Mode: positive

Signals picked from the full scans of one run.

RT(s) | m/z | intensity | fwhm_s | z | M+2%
571 | 130.973 | 3.4e1 | 10 | - | -
571 | 115.969 | 2.9e1 | 12 | - | -
573 | 111.989 | 1.9e1 | 5 | - | -
573 | 241.898 | 1.9e1 | 9 | - | -
573 | 138.991 | 6.1e0 | 5 | - | -
573 | 163.994 | 4.1e0 | 5 | - | -
574 | 185.996 | 1.5e1 | 3 | - | -
574 | 137.994 | 5.1e0 | 2 | - | -
575 | 112.521 | 8.1e0 | 6 | - | -
576 | 171.999 | 9.1e0 | 8 | - | -
576 | 130.009 | 5.4e0 | 2 | - | -
576 | 101.080 | 5.1e0 | 6 | - | -
577 | 115.970 | 1.9e1 | 12 | - | -
577 | 113.019 | 1.0e1 | 16 | - | -
578 | 182.987 | 3.1e1 | 4 | - | -
578 | 102.095 | 1.9e1 | 7 | - | -
578 | 169.987 | 1.1e1 | 5 | - | -
578 | 117.968 | 1.0e1 | 9 | - | -
578 | 130.015 | 9.1e0 | 2 | - | -
578 | 107.074 | 5.1e0 | 7 | - | -
579 | 201.018 | 3.1e1 | 10 | - | -
579 | 117.971 | 9.3e0 | 5 | - | -
579 | 350.252 | 5.1e0 | 5 | - | -
579 | 101.518 | 5.1e0 | 5 | - | -
580 | 165.998 | 6.1e0 | 10 | - | -
582 | 111.986 | 1.8e1 | 4 | - | -
582 | 128.958 | 4.0e1 | 25 | - | -
582 | 130.975 | 3.3e1 | 16 | - | -
583 | 169.983 | 1.2e1 | 4 | - | -
583 | 101.073 | 1.1e1 | 2 | - | -
584 | 159.973 | 1.5e1 | 5 | - | -
584 | 117.965 | 9.2e0 | 3 | - | -
584 | 101.016 | 7.1e0 | 4 | - | -
584 | 102.517 | 4.1e0 | 5 | - | -
585 | 184.994 | 1.8e1 | 4 | - | -
586 | 112.521 | 1.6e1 | 5 | - | -
586 | 169.988 | 1.4e1 | 4 | - | -
586 | 139.991 | 3.6e1 | 5 | - | -
586 | 101.008 | 6.1e0 | 5 | - | -
587 | 102.097 | 1.8e1 | 10 | - | -
588 | 110.023 | 3.7e1 | 64 | - | -
588 | 138.984 | 4.1e0 | 5 | - | -
588 | 223.988 | 7.1e0 | 5 | - | -
589 | 137.996 | 6.0e0 | 6 | - | -
590 | 236.951 | 5.1e0 | 6 | - | -
590 | 126.970 | 4.1e0 | 5 | - | -
591 | 155.005 | 3.5e1 | 12 | - | -
591 | 143.967 | 2.1e1 | 19 | - | -
591 | 258.907 | 9.1e0 | 4 | - | -
591 | 107.074 | 4.1e0 | 5 | - | -
591 | 139.996 | 2.6e1 | 4 | - | -
592 | 102.019 | 5.5e0 | 3 | - | -
592 | 184.090 | 5.1e0 | 5 | - | -
593 | 165.991 | 9.1e0 | 4 | - | -
593 | 130.971 | 3.5e1 | 10 | - | -
593 | 111.986 | 2.1e1 | 4 | - | -
593 | 113.022 | 1.2e1 | 5 | - | -
593 | 187.969 | 5.1e0 | 6 | - | -
594 | 184.992 | 1.8e1 | 3 | - | -
594 | 115.967 | 1.7e1 | 10 | - | -
594 | 144.989 | 6.1e0 | 5 | - | -
594 | 186.970 | 3.7e1 | 6 | - | -
596 | 183.088 | 1.5e1 | 8 | - | -
597 | 171.992 | 9.0e0 | 5 | - | -
597 | 185.993 | 1.6e1 | 6 | - | -
597 | 416.236 | 1.0e1 | 5 | - | -
598 | 159.973 | 9.6e0 | 4 | - | -
598 | 145.965 | 7.8e0 | 6 | - | -
598 | 156.005 | 6.1e0 | 3 | - | -
598 | 201.015 | 2.6e1 | 9 | - | -
598 | 415.224 | 2.3e1 | 6 | - | -
598 | 446.270 | 1.2e1 | 7 | - | -
599 | 102.130 | 5.1e0 | 9 | - | -
599 | 460.289 | 1.2e1 | 4 | - | -
600 | 101.077 | 7.1e0 | 4 | - | -
601 | 153.992 | 7.1e0 | 4 | - | -
601 | 115.966 | 1.8e1 | 5 | - | -
601 | 185.993 | 1.7e1 | 4 | - | -
601 | 111.988 | 1.3e1 | 4 | - | -
601 | 113.019 | 1.3e1 | 3 | - | -
601 | 110.524 | 6.8e0 | 5 | - | -
602 | 159.975 | 1.7e1 | 3 | - | -
602 | 158.009 | 9.5e0 | 7 | - | -
602 | 130.973 | 3.2e1 | 35 | - | -
602 | 100.513 | 2.8e1 | 6 | - | -
604 | 110.530 | 7.6e0 | 5 | - | -
604 | 102.034 | 5.1e0 | 5 | - | -
604 | 258.898 | 9.1e0 | 4 | - | -
605 | 346.306 | 1.2e1 | 5 | - | -
605 | 102.136 | 5.1e0 | 5 | - | -
606 | 169.984 | 1.3e1 | 3 | - | -
606 | 117.963 | 5.1e0 | 6 | - | -
606 | 102.095 | 2.0e1 | 12 | - | -
606 | 185.988 | 1.5e1 | 4 | - | -
606 | 101.076 | 1.1e1 | 5 | - | -
606 | 172.000 | 5.3e0 | 4 | - | -
607 | 111.525 | 2.5e1 | 13 | - | -
607 | 158.004 | 7.5e0 | 4 | - | -
607 | 101.083 | 5.1e0 | 5 | - | -
608 | 128.960 | 3.6e1 | 5 | - | -
